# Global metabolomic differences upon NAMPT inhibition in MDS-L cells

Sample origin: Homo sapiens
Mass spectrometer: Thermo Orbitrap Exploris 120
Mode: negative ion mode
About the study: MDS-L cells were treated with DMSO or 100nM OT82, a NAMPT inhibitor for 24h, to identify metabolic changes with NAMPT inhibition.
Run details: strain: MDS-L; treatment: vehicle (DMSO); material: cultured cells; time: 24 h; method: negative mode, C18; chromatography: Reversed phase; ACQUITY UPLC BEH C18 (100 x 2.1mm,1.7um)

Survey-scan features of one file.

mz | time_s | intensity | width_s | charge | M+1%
678.505 | 39 | 1.5e6 | 1 | - | -
274.792 | 39 | 1.4e6 | 1 | - | -
214.836 | 39 | 1.3e6 | 1 | - | -
676.508 | 39 | 1.3e6 | 1 | - | -
544.623 | 39 | 1.3e6 | 1 | - | -
576.565 | 39 | 1.3e6 | 1 | - | -
648.527 | 39 | 1.3e6 | 1 | - | -
556.597 | 39 | 1.3e6 | 1 | - | -
408.745 | 39 | 1.2e6 | 1 | - | -
649.526 | 39 | 1.2e6 | 1 | - | -
578.562 | 39 | 1.1e6 | 1 | - | -
545.622 | 39 | 1.1e6 | 1 | - | -
572.604 | 39 | 1.1e6 | 1 | - | -
448.668 | 39 | 1.1e6 | 1 | - | -
514.646 | 39 | 1.1e6 | 1 | - | -
485.666 | 39 | 1.1e6 | 1 | - | -
677.507 | 39 | 1.0e6 | 1 | - | -
632.560 | 39 | 1.0e6 | 1 | - | -
354.780 | 39 | 9.6e5 | 2 | - | -
518.607 | 39 | 9.6e5 | 1 | - | -
812.394 | 39 | 9.6e5 | 1 | - | -
680.503 | 39 | 9.4e5 | 1 | - | -
458.651 | 39 | 9.1e5 | 1 | - | -
516.610 | 39 | 9.0e5 | 1 | - | -
736.463 | 39 | 9.0e5 | 1 | - | -
566.582 | 39 | 8.8e5 | 1 | - | -
466.703 | 39 | 8.6e5 | 1 | - | -
719.499 | 39 | 8.0e5 | 1 | - | -
546.620 | 39 | 7.9e5 | 1 | 1 | 54
390.709 | 39 | 7.4e5 | 1 | - | -
513.647 | 39 | 7.0e5 | 1 | - | -
542.625 | 39 | 7.0e5 | 1 | - | -
575.600 | 39 | 7.0e5 | 1 | - | -
472.694 | 39 | 6.9e5 | 1 | - | -
462.645 | 39 | 6.9e5 | 1 | - | -
818.449 | 39 | 6.9e5 | 1 | - | -
288.769 | 39 | 6.8e5 | 1 | - | -
691.517 | 39 | 6.3e5 | 1 | - | -
598.556 | 39 | 5.9e5 | 1 | - | -
651.523 | 39 | 5.6e5 | 1 | - | -
484.667 | 39 | 5.4e5 | 1 | - | -
226.816 | 39 | 5.0e5 | 1 | - | -
379.742 | 39 | 4.9e5 | 1 | - | -
748.478 | 39 | 4.2e5 | 1 | - | -
758.495 | 39 | 4.2e5 | 1 | - | -
551.612 | 39 | 4.1e5 | 1 | - | -
92.928 | 40 | 1.3e8 | 2 | - | -
94.925 | 40 | 8.4e7 | 2 | - | -
234.869 | 40 | 3.2e6 | 2 | - | -
282.778 | 40 | 2.1e6 | 1 | - | -
108.902 | 40 | 1.2e6 | 1 | - | -
408.763 | 40 | 1.1e6 | 1 | - | -
110.899 | 40 | 9.3e5 | 1 | - | -
296.822 | 40 | 5.8e5 | 2 | - | -
292.845 | 40 | 1.1e7 | 1 | - | -
290.848 | 40 | 8.0e6 | 1 | - | -
215.033 | 40 | 7.9e6 | 2 | 1 | 7
278.830 | 40 | 4.9e6 | 1 | - | -
294.842 | 40 | 4.8e6 | 1 | - | -
374.848 | 40 | 4.2e6 | 1 | - | -
232.890 | 40 | 3.9e6 | 1 | - | -
276.833 | 40 | 3.9e6 | 1 | - | -
234.887 | 40 | 3.4e6 | 1 | - | -
89.024 | 40 | 3.4e6 | 1 | - | -
372.851 | 40 | 3.0e6 | 1 | - | -
350.804 | 40 | 2.9e6 | 1 | - | -
280.827 | 40 | 2.5e6 | 1 | - | -
376.845 | 40 | 2.1e6 | 1 | - | -
352.801 | 40 | 1.9e6 | 1 | - | -
360.833 | 40 | 1.9e6 | 1 | - | -
348.807 | 40 | 1.8e6 | 1 | - | -
218.874 | 40 | 1.7e6 | 1 | - | -
220.871 | 40 | 1.5e6 | 1 | - | -
432.807 | 40 | 1.4e6 | 1 | - | -
358.836 | 40 | 1.2e6 | 1 | - | -
174.931 | 40 | 1.2e6 | 1 | - | -
236.884 | 40 | 1.1e6 | 1 | - | -
146.983 | 40 | 8.6e5 | 1 | - | -
116.973 | 40 | 3.8e7 | 6 | 1 | 2
102.957 | 40 | 1.2e7 | 3 | - | -
316.890 | 40 | 7.3e6 | 1 | - | -
314.893 | 40 | 7.2e6 | 1 | - | -
256.934 | 40 | 4.4e6 | 2 | - | -
324.922 | 40 | 3.9e6 | 2 | - | -
396.896 | 40 | 3.9e6 | 1 | - | -
104.954 | 40 | 3.8e6 | 2 | - | -
300.877 | 40 | 3.4e6 | 1 | - | -
398.893 | 40 | 3.4e6 | 1 | - | -
302.874 | 40 | 3.3e6 | 1 | - | -
258.931 | 40 | 3.2e6 | 2 | - | -
326.919 | 40 | 2.4e6 | 2 | - | -
242.918 | 40 | 2.2e6 | 1 | - | -
318.887 | 40 | 2.1e6 | 1 | - | -
382.880 | 40 | 1.8e6 | 1 | - | -
478.899 | 40 | 1.6e6 | 2 | - | -
244.916 | 40 | 1.4e6 | 1 | - | -
538.855 | 40 | 1.3e6 | 1 | - | -
316.872 | 40 | 1.3e6 | 1 | - | -
400.890 | 40 | 1.1e6 | 1 | - | -
464.883 | 40 | 9.3e5 | 1 | - | -
